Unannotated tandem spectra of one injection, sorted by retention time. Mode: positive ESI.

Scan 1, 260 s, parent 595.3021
mass & Height \\
159.0760 & 4 \\
186.0886 & 7 \\
207.0547 & 5 \\
212.0668 & 6 \\
225.0641 & 10 \\
266.0806 & 8 \\
310.1078 & 59 \\
311.1134 & 9 \\
420.1839 & 11 \\
466.2298 & 6 \\
505.2704 & 20 \\
506.2734 & 7 \\
549.2601 & 100 \\
550.2632 & 51 \\
551.2640 & 10 \\
593.3161 & 5 \\
595.3009 & 43 \\

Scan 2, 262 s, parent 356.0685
mass & Height \\
179.0616 & 28 \\
180.0811 & 7 \\
181.0773 & 9 \\
207.0542 & 100 \\
208.0592 & 10 \\
219.0220 & 56 \\
221.0252 & 7 \\
225.0673 & 7 \\
237.0317 & 32 \\
244.0390 & 17 \\
253.0450 & 21 \\
255.0463 & 18 \\
255.0877 & 9 \\
256.9644 & 23 \\
263.0088 & 16 \\
281.0234 & 12 \\
296.1602 & 10 \\
316.9637 & 8 \\

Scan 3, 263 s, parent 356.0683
mass & Height \\
179.0589 & 22 \\
180.0638 & 8 \\
207.0540 & 100 \\
208.0590 & 22 \\
210.0787 & 6 \\
212.0923 & 6 \\
216.9508 & 6 \\
219.0222 & 54 \\
225.0632 & 9 \\
237.0333 & 49 \\
237.0809 & 6 \\
238.0405 & 6 \\
241.0952 & 9 \\
244.0386 & 23 \\
253.0449 & 24 \\
255.0422 & 12 \\
255.0897 & 8 \\
256.9643 & 10 \\

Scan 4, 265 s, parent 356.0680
mass & Height \\
141.0158 & 5 \\
144.1391 & 5 \\
179.0598 & 23 \\
180.0630 & 6 \\
181.0758 & 12 \\
207.0539 & 100 \\
208.0573 & 7 \\
219.0226 & 67 \\
220.0253 & 13 \\
225.0652 & 14 \\
237.0327 & 55 \\
238.0381 & 6 \\
244.0387 & 10 \\
253.0439 & 19 \\
255.0445 & 13 \\
255.0911 & 5 \\
262.0494 & 8 \\
263.0125 & 7 \\

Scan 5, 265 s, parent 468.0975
mass & Height \\
207.0542 & 19 \\
219.0220 & 6 \\
225.0640 & 11 \\
237.0323 & 8 \\
244.0387 & 11 \\
247.0468 & 100 \\
253.0445 & 14 \\

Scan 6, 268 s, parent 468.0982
mass & Height \\
157.0827 & 7 \\
196.1545 & 14 \\
207.0563 & 19 \\
208.0577 & 5 \\
211.0874 & 5 \\
219.0236 & 5 \\
225.0617 & 9 \\
237.0300 & 6 \\
244.0415 & 5 \\
245.1407 & 4 \\
247.0464 & 100 \\
253.0467 & 4 \\
282.0994 & 4 \\
299.0393 & 7 \\
299.1361 & 6 \\
345.6843 & 6 \\
428.1103 & 4 \\
466.2619 & 7 \\

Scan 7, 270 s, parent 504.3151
mass & Height \\
154.1242 & 9 \\
166.1238 & 27 \\
168.1377 & 12 \\
172.1340 & 12 \\
184.1318 & 36 \\
186.1467 & 9 \\
187.1526 & 7 \\
210.1507 & 8 \\
211.0870 & 15 \\
228.1603 & 7 \\
240.1594 & 33 \\
242.1721 & 11 \\
258.1686 & 93 \\
260.1823 & 7 \\
314.1945 & 15 \\
332.2075 & 50 \\
333.2068 & 11 \\
504.3156 & 100 \\

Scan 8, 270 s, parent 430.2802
mass & Height \\
125.0956 & 4 \\
154.1263 & 8 \\
155.1070 & 10 \\
166.1223 & 12 \\
168.1377 & 10 \\
172.1343 & 4 \\
184.1320 & 22 \\
186.1480 & 8 \\
210.0774 & 8 \\
210.1472 & 13 \\
211.0857 & 7 \\
222.1484 & 8 \\
228.1583 & 4 \\
240.1595 & 11 \\
258.1690 & 100 \\
259.1738 & 16 \\
430.2802 & 47 \\

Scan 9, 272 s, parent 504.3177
mass & Height \\
154.1242 & 10 \\
155.1058 & 14 \\
166.1212 & 12 \\
168.1362 & 7 \\
184.1333 & 21 \\
186.1480 & 11 \\
211.0845 & 9 \\
222.1509 & 6 \\
229.1430 & 11 \\
240.1590 & 24 \\
258.1694 & 100 \\
259.1726 & 17 \\
284.1885 & 6 \\
296.1848 & 6 \\
314.1960 & 8 \\
332.2063 & 51 \\
333.2106 & 13 \\
504.3170 & 70 \\

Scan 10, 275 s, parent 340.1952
mass & Height \\
146.0269 & 13 \\
183.0897 & 9 \\
190.0341 & 11 \\
191.0383 & 10 \\
202.1149 & 10 \\
206.0305 & 12 \\
210.0784 & 100 \\
211.0848 & 50 \\
212.0922 & 11 \\
222.0067 & 21 \\
222.1332 & 11 \\
236.0974 & 14 \\
236.1325 & 16 \\
245.1358 & 20 \\
256.9651 & 13 \\
279.1118 & 15 \\
298.2043 & 9 \\
306.1779 & 9 \\

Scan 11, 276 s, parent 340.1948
mass & Height \\
172.0435 & 12 \\
172.0790 & 6 \\
182.0833 & 19 \\
190.0305 & 7 \\
191.0432 & 7 \\
194.1178 & 11 \\
195.1255 & 13 \\
206.1530 & 16 \\
210.0779 & 100 \\
211.0852 & 61 \\
212.0884 & 7 \\
222.1356 & 9 \\
223.0862 & 7 \\
236.1264 & 12 \\
237.0950 & 6 \\
251.1165 & 12 \\
279.1099 & 24 \\
280.1890 & 8 \\

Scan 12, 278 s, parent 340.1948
mass & Height \\
119.0860 & 9 \\
146.0272 & 8 \\
178.1584 & 14 \\
182.0850 & 27 \\
188.1206 & 8 \\
194.1191 & 16 \\
195.1270 & 8 \\
206.0285 & 13 \\
208.1160 & 8 \\
210.0788 & 100 \\
211.0857 & 35 \\
212.0913 & 7 \\
222.1320 & 18 \\
223.0832 & 9 \\
234.1873 & 8 \\
245.1341 & 12 \\
251.1191 & 8 \\
280.1932 & 12 \\

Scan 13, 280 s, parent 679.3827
mass & Height \\
210.0806 & 5 \\
211.0878 & 3 \\
240.1676 & 1 \\
248.1573 & 1 \\
254.0822 & 1 \\
260.2017 & 1 \\
266.1675 & 1 \\
277.1154 & 1 \\
286.1603 & 2 \\
350.1006 & 2 \\
353.1031 & 1 \\
381.2891 & 1 \\
419.2195 & 1 \\
422.7144 & 1 \\
536.2745 & 1 \\
572.2639 & 1 \\
665.3638 & 1 \\
679.3834 & 100 \\

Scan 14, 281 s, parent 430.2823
mass & Height \\
137.0957 & 6 \\
153.0648 & 6 \\
155.1094 & 6 \\
166.1220 & 14 \\
172.1330 & 16 \\
184.1342 & 19 \\
186.1479 & 12 \\
203.0812 & 9 \\
209.0719 & 13 \\
210.0764 & 15 \\
210.1500 & 6 \\
211.0857 & 7 \\
221.0918 & 9 \\
240.1581 & 23 \\
258.1697 & 100 \\
259.1728 & 16 \\
428.7371 & 9 \\
430.2804 & 55 \\

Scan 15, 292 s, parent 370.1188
mass & Height \\
162.0550 & 30 \\
174.0540 & 85 \\
175.0589 & 10 \\
197.0705 & 94 \\
198.0764 & 20 \\
209.0706 & 100 \\
210.0746 & 16 \\
211.0860 & 20 \\
352.1075 & 27 \\
353.1126 & 7 \\
370.1224 & 12 \\

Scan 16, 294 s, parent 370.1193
mass & Height \\
162.0543 & 21 \\
174.0547 & 78 \\
175.0593 & 18 \\
197.0705 & 92 \\
198.0743 & 8 \\
209.0710 & 100 \\
210.0729 & 10 \\
352.1092 & 21 \\
370.1190 & 15 \\

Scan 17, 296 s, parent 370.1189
mass & Height \\
162.0553 & 31 \\
163.0599 & 4 \\
174.0545 & 100 \\
175.0574 & 13 \\
181.0761 & 5 \\
197.0704 & 95 \\
198.0742 & 15 \\
209.0707 & 97 \\
210.0739 & 12 \\
352.1080 & 15 \\
353.1137 & 4 \\
370.1185 & 10 \\

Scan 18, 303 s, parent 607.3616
mass & Height \\
157.0810 & 1 \\
194.1561 & 1 \\
210.0783 & 14 \\
210.1172 & 1 \\
211.0858 & 6 \\
212.0931 & 2 \\
286.1650 & 4 \\
288.1984 & 1 \\
293.1230 & 2 \\
364.1696 & 2 \\
396.2762 & 2 \\
521.2507 & 2 \\
536.2810 & 1 \\
547.3358 & 2 \\
592.3373 & 5 \\
593.3421 & 2 \\
605.3560 & 1 \\
607.3622 & 100 \\

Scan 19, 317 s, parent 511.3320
mass & Height \\
242.1548 & 7 \\
244.1693 & 52 \\
245.1723 & 11 \\
266.1523 & 21 \\
267.1544 & 7 \\
268.1691 & 100 \\
269.1733 & 17 \\

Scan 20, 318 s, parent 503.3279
mass & Height \\
242.1523 & 9 \\
244.1688 & 100 \\
245.1720 & 17 \\
260.1638 & 84 \\
261.1678 & 16 \\

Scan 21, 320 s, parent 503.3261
mass & Height \\
242.1530 & 7 \\
244.1687 & 100 \\
245.1719 & 17 \\
260.1638 & 77 \\
261.1674 & 14 \\

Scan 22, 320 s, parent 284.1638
mass & Height \\
132.0430 & 21 \\
144.0441 & 12 \\
146.0591 & 12 \\
158.0598 & 69 \\
159.0675 & 91 \\
160.0732 & 18 \\
162.0568 & 12 \\
172.0749 & 50 \\
173.0796 & 11 \\
175.0612 & 52 \\
176.0690 & 10 \\
184.0756 & 33 \\
185.0808 & 11 \\
196.0737 & 11 \\
198.0904 & 24 \\
202.0866 & 15 \\
210.0918 & 9 \\
284.1645 & 100 \\

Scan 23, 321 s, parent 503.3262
mass & Height \\
242.1533 & 7 \\
244.1687 & 100 \\
245.1720 & 18 \\
260.1636 & 78 \\
261.1669 & 13 \\

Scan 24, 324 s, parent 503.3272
mass & Height \\
244.1691 & 100 \\
245.1723 & 15 \\
260.1640 & 77 \\
261.1672 & 12 \\

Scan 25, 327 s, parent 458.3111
mass & Height \\
155.1058 & 6 \\
168.1394 & 11 \\
172.1340 & 6 \\
184.1345 & 19 \\
185.1389 & 6 \\
186.1490 & 8 \\
194.1528 & 8 \\
200.1633 & 7 \\
212.1640 & 16 \\
214.1806 & 6 \\
238.1788 & 6 \\
240.1569 & 17 \\
258.1692 & 80 \\
259.1739 & 16 \\
268.1902 & 12 \\
286.2009 & 66 \\
287.2051 & 19 \\
458.3114 & 100 \\

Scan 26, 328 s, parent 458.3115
mass & Height \\
155.1065 & 6 \\
166.1237 & 9 \\
183.1384 & 8 \\
184.1326 & 23 \\
186.1491 & 9 \\
194.1520 & 11 \\
196.1703 & 6 \\
200.1635 & 6 \\
210.1465 & 7 \\
212.1651 & 8 \\
214.1798 & 8 \\
240.1602 & 11 \\
258.1696 & 88 \\
259.1752 & 7 \\
268.1902 & 13 \\
286.2002 & 87 \\
287.2044 & 14 \\
458.3115 & 100 \\

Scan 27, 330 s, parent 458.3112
mass & Height \\
86.0611 & 9 \\
154.1222 & 7 \\
166.1228 & 13 \\
172.1343 & 9 \\
182.1522 & 8 \\
183.1379 & 6 \\
184.1338 & 17 \\
186.1507 & 16 \\
194.1525 & 9 \\
212.1654 & 12 \\
238.1803 & 7 \\
240.1583 & 10 \\
258.1693 & 100 \\
259.1739 & 11 \\
268.1920 & 13 \\
286.2012 & 74 \\
287.2055 & 12 \\
458.3112 & 89 \\

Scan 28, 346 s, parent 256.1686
mass & Height \\
146.0591 & 13 \\
159.0675 & 68 \\
160.0739 & 5 \\
168.0815 & 5 \\
172.0757 & 30 \\
173.0822 & 16 \\
174.0545 & 7 \\
175.0624 & 38 \\
184.0753 & 33 \\
185.0824 & 24 \\
186.0544 & 100 \\
186.0898 & 11 \\
188.0711 & 11 \\
198.0903 & 9 \\
200.0709 & 6 \\
201.0778 & 5 \\
202.0860 & 4 \\
256.1689 & 53 \\

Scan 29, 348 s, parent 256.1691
mass & Height \\
146.0604 & 16 \\
158.0590 & 4 \\
159.0676 & 100 \\
160.0755 & 6 \\
168.0799 & 6 \\
172.0748 & 34 \\
173.0818 & 7 \\
174.0549 & 5 \\
175.0619 & 26 \\
184.0749 & 44 \\
185.0821 & 32 \\
186.0540 & 75 \\
186.0896 & 11 \\
188.0700 & 9 \\
202.0858 & 4 \\
256.1685 & 68 \\

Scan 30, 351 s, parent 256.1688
mass & Height \\
146.0598 & 7 \\
159.0674 & 100 \\
160.0746 & 6 \\
168.0800 & 6 \\
172.0746 & 39 \\
173.0824 & 8 \\
174.0545 & 5 \\
175.0621 & 18 \\
184.0747 & 53 \\
185.0823 & 30 \\
186.0540 & 43 \\
186.0886 & 12 \\
188.0699 & 6 \\
202.0861 & 4 \\
256.1688 & 71 \\

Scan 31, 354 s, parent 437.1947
mass & Height \\
86.1017 & 4 \\
97.0657 & 4 \\
127.1165 & 3 \\
182.0851 & 3 \\
197.0702 & 4 \\
210.0794 & 11 \\
211.0873 & 7 \\
233.0052 & 3 \\
236.0985 & 4 \\
241.0908 & 3 \\
279.1438 & 3 \\
287.0169 & 4 \\
289.0095 & 9 \\
303.1198 & 5 \\
333.9926 & 5 \\
379.0768 & 3 \\
423.1984 & 3 \\
437.1933 & 100 \\

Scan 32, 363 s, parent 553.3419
mass & Height \\
268.1690 & 100 \\
269.1721 & 15 \\
270.1835 & 27 \\
286.1798 & 96 \\
287.1828 & 15 \\

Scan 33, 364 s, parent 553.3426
mass & Height \\
268.1689 & 100 \\
269.1722 & 23 \\
270.1838 & 23 \\
286.1795 & 94 \\
287.1822 & 18 \\

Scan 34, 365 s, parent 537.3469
mass & Height \\
268.1684 & 100 \\
269.1717 & 21 \\
270.1841 & 74 \\
271.1879 & 11 \\

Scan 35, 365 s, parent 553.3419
mass & Height \\
268.1690 & 55 \\
269.1722 & 11 \\
270.1846 & 53 \\
271.1880 & 6 \\
284.1639 & 4 \\
286.1790 & 100 \\
287.1829 & 15 \\

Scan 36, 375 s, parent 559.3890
mass & Height \\
270.1845 & 31 \\
271.1880 & 8 \\
272.2004 & 100 \\
273.2040 & 20 \\
288.1952 & 89 \\
289.1985 & 17 \\

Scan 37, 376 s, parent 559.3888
mass & Height \\
270.1847 & 37 \\
271.1879 & 8 \\
272.2003 & 100 \\
273.2035 & 20 \\
288.1953 & 92 \\
289.1985 & 19 \\

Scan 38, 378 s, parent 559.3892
mass & Height \\
270.1847 & 46 \\
271.1879 & 10 \\
272.2002 & 100 \\
273.2035 & 17 \\
288.1953 & 100 \\
289.1983 & 20 \\

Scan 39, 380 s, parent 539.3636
mass & Height \\
270.1847 & 100 \\
271.1881 & 14 \\
272.2004 & 72 \\
273.2038 & 5 \\

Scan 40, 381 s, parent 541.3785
mass & Height \\
270.1845 & 87 \\
271.1879 & 17 \\
272.2002 & 100 \\
273.2035 & 14 \\

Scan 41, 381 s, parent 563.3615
mass & Height \\
270.1844 & 60 \\
271.1903 & 8 \\
272.1993 & 15 \\
292.1663 & 82 \\
293.1707 & 19 \\
294.1821 & 100 \\
295.1867 & 18 \\
296.2003 & 87 \\
297.2026 & 8 \\
310.1788 & 8 \\

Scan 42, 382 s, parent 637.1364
mass & Height \\
175.0616 & 18 \\
260.1637 & 66 \\
261.1669 & 12 \\
270.1855 & 8 \\
276.9305 & 48 \\
277.9344 & 4 \\
278.9305 & 4 \\
289.0097 & 16 \\
294.9416 & 10 \\
333.9882 & 15 \\
334.9904 & 4 \\
459.1064 & 8 \\
492.1170 & 6 \\
534.0922 & 7 \\
536.0872 & 100 \\
537.0922 & 34 \\
538.0870 & 15 \\
637.1356 & 25 \\

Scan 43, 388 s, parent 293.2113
mass & Height \\
81.0692 & 4 \\
159.0681 & 100 \\
160.0757 & 14 \\
172.0762 & 13 \\
183.0678 & 14 \\
184.0749 & 43 \\
185.0827 & 21 \\
186.0920 & 6 \\
196.0790 & 5 \\
198.0918 & 9 \\
209.0842 & 7 \\
210.0905 & 10 \\
211.0990 & 5 \\
224.1064 & 4 \\
237.1120 & 4 \\
266.1531 & 7 \\
293.2136 & 8 \\

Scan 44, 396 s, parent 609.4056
mass & Height \\
185.0829 & 5 \\
296.2005 & 82 \\
297.2029 & 22 \\
298.2162 & 58 \\
299.2197 & 11 \\
313.2332 & 6 \\
314.2109 & 100 \\
315.2136 & 19 \\
607.3649 & 8 \\

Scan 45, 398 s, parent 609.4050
mass & Height \\
185.0822 & 4 \\
296.2004 & 64 \\
297.2025 & 18 \\
298.2160 & 63 \\
299.2206 & 13 \\
313.2352 & 17 \\
314.2112 & 100 \\
315.2141 & 17 \\
607.3640 & 5 \\

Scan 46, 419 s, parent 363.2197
mass & Height \\
71.0860 & 5 \\
73.0301 & 12 \\
85.1021 & 7 \\
105.0003 & 100 \\
106.0036 & 4 \\
177.0209 & 15 \\
195.0337 & 7 \\

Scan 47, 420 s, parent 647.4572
mass & Height \\
284.1629 & 6 \\
286.1799 & 17 \\
288.1950 & 16 \\
289.1970 & 4 \\
317.2076 & 10 \\
324.2314 & 100 \\
325.2351 & 24 \\
353.2304 & 21 \\
354.2344 & 6 \\

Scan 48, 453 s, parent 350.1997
mass & Height \\
95.0873 & 6 \\
97.0708 & 5 \\
160.0743 & 6 \\
163.1515 & 6 \\
172.0774 & 6 \\
182.0843 & 21 \\
184.0775 & 9 \\
199.0987 & 19 \\
210.0793 & 100 \\
211.0844 & 16 \\
223.0900 & 7 \\
233.1072 & 7 \\
236.0933 & 18 \\
251.1186 & 16 \\
261.2240 & 7 \\
279.1131 & 30 \\
335.1762 & 19 \\
350.1982 & 46 \\

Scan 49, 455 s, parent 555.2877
mass & Height \\
104.0727 & 3 \\
137.1323 & 3 \\
145.0781 & 3 \\
155.1414 & 2 \\
211.1319 & 2 \\
260.1653 & 14 \\
294.1528 & 3 \\
317.1321 & 2 \\
345.1607 & 13 \\
346.1640 & 4 \\
357.1860 & 3 \\
383.2086 & 2 \\
407.2798 & 3 \\
441.2553 & 3 \\
537.3828 & 5 \\
553.3367 & 12 \\
553.4064 & 3 \\
555.2850 & 100 \\

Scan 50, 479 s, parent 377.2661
mass & Height \\
119.0845 & 9 \\
124.9988 & 4 \\
143.0897 & 4 \\
147.1173 & 5 \\
157.1010 & 6 \\
159.0711 & 6 \\
168.1463 & 4 \\
172.0756 & 10 \\
173.0853 & 5 \\
184.0742 & 7 \\
185.0833 & 6 \\
185.1313 & 4 \\
210.0780 & 6 \\
217.1221 & 4 \\
245.2345 & 4 \\
317.1828 & 4 \\
350.1365 & 5 \\
377.2661 & 100 \\

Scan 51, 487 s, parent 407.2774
mass & Height \\
109.1031 & 8 \\
110.0689 & 8 \\
119.0893 & 9 \\
161.1327 & 9 \\
163.1525 & 9 \\
184.0740 & 10 \\
210.0827 & 12 \\
211.0876 & 14 \\
236.0964 & 10 \\
237.0945 & 8 \\
237.1449 & 19 \\
253.1004 & 8 \\
267.1613 & 15 \\
285.1742 & 14 \\
308.2968 & 9 \\
366.2035 & 8 \\
405.2992 & 9 \\
407.2776 & 100 \\

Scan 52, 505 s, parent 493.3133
mass & Height \\
140.0673 & 4 \\
181.0836 & 9 \\
183.0981 & 3 \\
210.0789 & 18 \\
211.0797 & 4 \\
211.1269 & 3 \\
237.1429 & 5 \\
279.1596 & 3 \\
297.1722 & 4 \\
305.1743 & 8 \\
323.1826 & 26 \\
324.1859 & 4 \\
335.2212 & 9 \\
336.2220 & 5 \\
351.2133 & 30 \\
352.2203 & 8 \\
353.2273 & 4 \\
493.3144 & 100 \\

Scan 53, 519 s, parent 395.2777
mass & Height \\
142.1606 & 5 \\
142.9391 & 5 \\
144.0856 & 7 \\
160.0759 & 5 \\
176.0745 & 5 \\
183.1358 & 5 \\
184.1021 & 5 \\
209.0810 & 5 \\
211.1348 & 12 \\
212.0885 & 6 \\
214.0871 & 6 \\
223.0941 & 5 \\
248.1007 & 5 \\
260.2423 & 5 \\
280.2627 & 6 \\
286.1786 & 11 \\
359.2150 & 6 \\
395.2759 & 100 \\

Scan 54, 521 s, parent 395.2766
mass & Height \\
142.9364 & 8 \\
166.0829 & 6 \\
179.0934 & 6 \\
184.0789 & 7 \\
210.0803 & 7 \\
217.1152 & 7 \\
252.0542 & 6 \\
258.1522 & 9 \\
264.2706 & 6 \\
265.2696 & 6 \\
286.1797 & 14 \\
288.1981 & 8 \\
292.1463 & 7 \\
313.2090 & 7 \\
316.1405 & 6 \\
331.1446 & 7 \\
393.7270 & 10 \\
395.2774 & 100 \\

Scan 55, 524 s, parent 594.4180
mass & Height \\
95.0854 & 3 \\
122.0800 & 2 \\
211.0843 & 8 \\
265.1282 & 2 \\
282.2785 & 2 \\
286.1789 & 2 \\
310.3106 & 3 \\
314.2011 & 2 \\
325.2130 & 3 \\
327.3369 & 4 \\
485.7660 & 2 \\
574.3857 & 2 \\
575.5139 & 2 \\
579.3976 & 4 \\
580.3963 & 2 \\
592.4149 & 4 \\
592.4613 & 2 \\
594.4173 & 100 \\

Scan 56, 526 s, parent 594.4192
mass & Height \\
109.1031 & 2 \\
210.0788 & 5 \\
212.0914 & 2 \\
228.0974 & 2 \\
260.1682 & 5 \\
264.2766 & 2 \\
270.1817 & 2 \\
284.1641 & 2 \\
286.1793 & 2 \\
310.3123 & 5 \\
313.2768 & 3 \\
447.1986 & 2 \\
557.4139 & 3 \\
575.5044 & 2 \\
580.3605 & 2 \\
580.3944 & 2 \\
592.3950 & 4 \\
594.4171 & 100 \\

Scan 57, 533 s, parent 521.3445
mass & Height \\
210.0783 & 4 \\
211.1282 & 3 \\
237.1469 & 3 \\
260.1638 & 7 \\
307.1871 & 7 \\
325.2018 & 2 \\
333.2004 & 4 \\
335.2201 & 5 \\
351.2139 & 10 \\
353.2299 & 6 \\
361.2401 & 5 \\
379.2460 & 34 \\
380.2518 & 14 \\
501.3797 & 9 \\
519.2590 & 5 \\
519.3247 & 5 \\
519.3876 & 5 \\
521.3446 & 100 \\

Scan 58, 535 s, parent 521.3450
mass & Height \\
237.1459 & 5 \\
307.1877 & 15 \\
308.1929 & 3 \\
325.1980 & 2 \\
335.2187 & 2 \\
351.2138 & 5 \\
353.2301 & 3 \\
361.2364 & 4 \\
379.2459 & 40 \\
380.2493 & 9 \\
501.3795 & 2 \\
519.2606 & 3 \\
519.3280 & 2 \\
521.3453 & 100 \\

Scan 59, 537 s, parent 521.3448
mass & Height \\
165.0881 & 2 \\
237.1455 & 7 \\
307.1880 & 19 \\
308.1919 & 4 \\
335.2177 & 2 \\
351.2164 & 4 \\
361.2328 & 2 \\
379.2455 & 40 \\
380.2506 & 10 \\
501.3783 & 2 \\
519.2615 & 3 \\
521.3448 & 100 \\

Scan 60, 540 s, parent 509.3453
mass & Height \\
219.0542 & 2 \\
225.0651 & 2 \\
260.1623 & 10 \\
321.2041 & 8 \\
322.2183 & 2 \\
335.2205 & 4 \\
339.2164 & 10 \\
339.2870 & 2 \\
349.2373 & 4 \\
353.2321 & 4 \\
354.2354 & 3 \\
363.2513 & 2 \\
367.2456 & 16 \\
368.2470 & 7 \\
381.2605 & 8 \\
507.3299 & 3 \\
507.3652 & 4 \\
509.3455 & 100 \\

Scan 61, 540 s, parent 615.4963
mass & Height \\
117.0726 & 4 \\
140.0687 & 4 \\
158.0820 & 3 \\
197.0797 & 4 \\
211.0866 & 3 \\
232.0606 & 8 \\
249.1104 & 7 \\
260.1656 & 9 \\
263.0690 & 3 \\
286.1737 & 3 \\
356.2947 & 11 \\
357.3089 & 3 \\
416.2112 & 3 \\
504.2773 & 3 \\
506.3016 & 4 \\
613.3555 & 4 \\
613.4527 & 12 \\
615.4970 & 100 \\

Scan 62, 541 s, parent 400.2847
mass & Height \\
123.0790 & 14 \\
159.0693 & 20 \\
160.0736 & 11 \\
162.0548 & 13 \\
162.1098 & 19 \\
173.0939 & 13 \\
188.0679 & 10 \\
210.0849 & 11 \\
258.1406 & 10 \\
260.1647 & 96 \\
261.1674 & 18 \\
283.2621 & 11 \\
288.1965 & 57 \\
289.1993 & 12 \\
380.2933 & 15 \\
381.3032 & 12 \\
383.3275 & 12 \\
398.3048 & 100 \\

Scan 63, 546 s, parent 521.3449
mass & Height \\
209.0779 & 6 \\
211.0932 & 51 \\
212.0947 & 9 \\
267.1213 & 12 \\
279.1620 & 5 \\
307.1893 & 5 \\
313.2753 & 29 \\
314.2772 & 6 \\
333.2048 & 7 \\
351.2122 & 14 \\
363.2478 & 6 \\
379.2461 & 23 \\
389.2632 & 8 \\
407.2753 & 18 \\
408.2820 & 7 \\
501.3784 & 6 \\
519.3911 & 5 \\
521.3449 & 100 \\

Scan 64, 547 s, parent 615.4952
mass & Height \\
118.0922 & 1 \\
122.0611 & 1 \\
135.1154 & 1 \\
188.0383 & 1 \\
197.0820 & 1 \\
211.0880 & 1 \\
213.1086 & 1 \\
232.0621 & 3 \\
233.0603 & 1 \\
261.1587 & 1 \\
269.1373 & 1 \\
286.1828 & 1 \\
288.1941 & 1 \\
307.1494 & 1 \\
613.3759 & 1 \\
613.4109 & 1 \\
613.4450 & 2 \\
615.4959 & 100 \\

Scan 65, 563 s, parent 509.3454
mass & Height \\
107.0851 & 12 \\
147.1136 & 10 \\
184.1319 & 8 \\
229.1408 & 17 \\
230.1480 & 9 \\
260.1660 & 13 \\
261.1422 & 10 \\
290.2841 & 10 \\
325.1996 & 10 \\
349.2347 & 15 \\
353.2324 & 12 \\
354.2341 & 9 \\
377.2768 & 12 \\
471.3015 & 13 \\
491.3768 & 10 \\
507.3200 & 11 \\
507.3643 & 9 \\
509.3452 & 100 \\

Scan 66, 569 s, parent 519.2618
mass & Height \\
95.0866 & 3 \\
126.1367 & 4 \\
187.1155 & 4 \\
225.0702 & 6 \\
226.0762 & 6 \\
240.1387 & 8 \\
260.1656 & 27 \\
261.1665 & 4 \\
314.2369 & 4 \\
364.1771 & 5 \\
467.2731 & 4 \\
469.3596 & 4 \\
482.3618 & 4 \\
499.3003 & 5 \\
500.3791 & 3 \\
517.3108 & 7 \\
517.3774 & 5 \\
519.2604 & 100 \\

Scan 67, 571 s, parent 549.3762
mass & Height \\
98.0609 & 3 \\
116.0705 & 3 \\
165.0879 & 2 \\
183.1000 & 2 \\
211.1293 & 2 \\
237.1463 & 5 \\
264.2676 & 2 \\
335.2191 & 17 \\
336.2247 & 5 \\
353.2333 & 3 \\
361.2393 & 3 \\
378.3001 & 1 \\
379.2459 & 23 \\
380.2471 & 6 \\
381.2561 & 3 \\
407.2770 & 23 \\
408.2794 & 5 \\
549.3760 & 100 \\

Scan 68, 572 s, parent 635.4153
mass & Height \\
109.1000 & 5 \\
260.1593 & 6 \\
288.1943 & 4 \\
305.1725 & 9 \\
323.1836 & 23 \\
335.2195 & 10 \\
336.2249 & 5 \\
351.2142 & 19 \\
421.2550 & 8 \\
447.2708 & 5 \\
465.2835 & 6 \\
475.3064 & 10 \\
477.3197 & 9 \\
478.3188 & 4 \\
493.3146 & 23 \\
494.3150 & 4 \\
633.4368 & 6 \\
635.4141 & 100 \\

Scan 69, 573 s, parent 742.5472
mass & Height \\
154.1234 & 3 \\
166.1229 & 4 \\
172.1353 & 3 \\
184.1337 & 5 \\
222.1476 & 3 \\
240.1591 & 14 \\
258.1692 & 68 \\
259.1712 & 6 \\
260.1637 & 4 \\
313.2744 & 3 \\
552.4300 & 5 \\
570.4388 & 16 \\
571.4461 & 7 \\
572.4425 & 4 \\
603.5325 & 8 \\
605.5522 & 18 \\
606.5544 & 5 \\
742.5460 & 100 \\

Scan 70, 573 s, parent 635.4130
mass & Height \\
264.2690 & 9 \\
305.1753 & 5 \\
307.1937 & 7 \\
323.1821 & 7 \\
351.2140 & 18 \\
353.2356 & 6 \\
421.2523 & 6 \\
447.2709 & 6 \\
465.2874 & 9 \\
475.3041 & 11 \\
477.3180 & 11 \\
478.3247 & 7 \\
493.3138 & 13 \\
494.3191 & 7 \\
633.4214 & 8 \\
633.5149 & 5 \\
633.6238 & 4 \\
635.4119 & 100 \\

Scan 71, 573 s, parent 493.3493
mass & Height \\
82.0660 & 6 \\
105.0698 & 5 \\
108.0877 & 5 \\
213.0999 & 5 \\
227.0821 & 7 \\
227.1213 & 6 \\
236.1035 & 5 \\
237.1111 & 7 \\
240.1460 & 6 \\
242.1535 & 15 \\
256.1718 & 6 \\
280.1582 & 5 \\
319.1875 & 5 \\
363.1865 & 8 \\
404.1971 & 5 \\
476.3535 & 5 \\
491.3570 & 7 \\
493.3485 & 100 \\

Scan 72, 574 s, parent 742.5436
mass & Height \\
166.1230 & 5 \\
184.1319 & 8 \\
240.1590 & 12 \\
258.1689 & 78 \\
259.1721 & 12 \\
496.3974 & 4 \\
570.4343 & 34 \\
571.4383 & 9 \\
603.5363 & 4 \\
605.5536 & 11 \\
742.5434 & 100 \\

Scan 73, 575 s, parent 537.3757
mass & Height \\
258.1486 & 20 \\
260.1637 & 68 \\
261.1669 & 10 \\
264.2686 & 10 \\
282.2794 & 14 \\
313.2780 & 7 \\
321.2031 & 21 \\
349.2336 & 13 \\
353.2273 & 9 \\
363.1722 & 15 \\
367.2439 & 32 \\
379.2468 & 7 \\
381.2672 & 8 \\
395.2765 & 7 \\
497.2781 & 42 \\
498.2827 & 13 \\
535.3628 & 36 \\
537.3754 & 100 \\

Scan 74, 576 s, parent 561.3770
mass & Height \\
125.0993 & 4 \\
177.0892 & 3 \\
211.0859 & 4 \\
249.1111 & 8 \\
251.1283 & 4 \\
261.1435 & 4 \\
264.2698 & 4 \\
284.1651 & 4 \\
286.1817 & 9 \\
301.1460 & 4 \\
302.1577 & 26 \\
303.1576 & 3 \\
304.1479 & 4 \\
519.2601 & 20 \\
559.3320 & 3 \\
559.4021 & 6 \\
559.5134 & 6 \\
561.3755 & 100 \\

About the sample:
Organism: Pseudomonas aeruginosa
MS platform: impact
Time: 72 h
Porcine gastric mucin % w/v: 0.5
Strain: PAO1
Medium: Romling artificial sputum medium
Setting: static 24-well plate, 37 C
Study: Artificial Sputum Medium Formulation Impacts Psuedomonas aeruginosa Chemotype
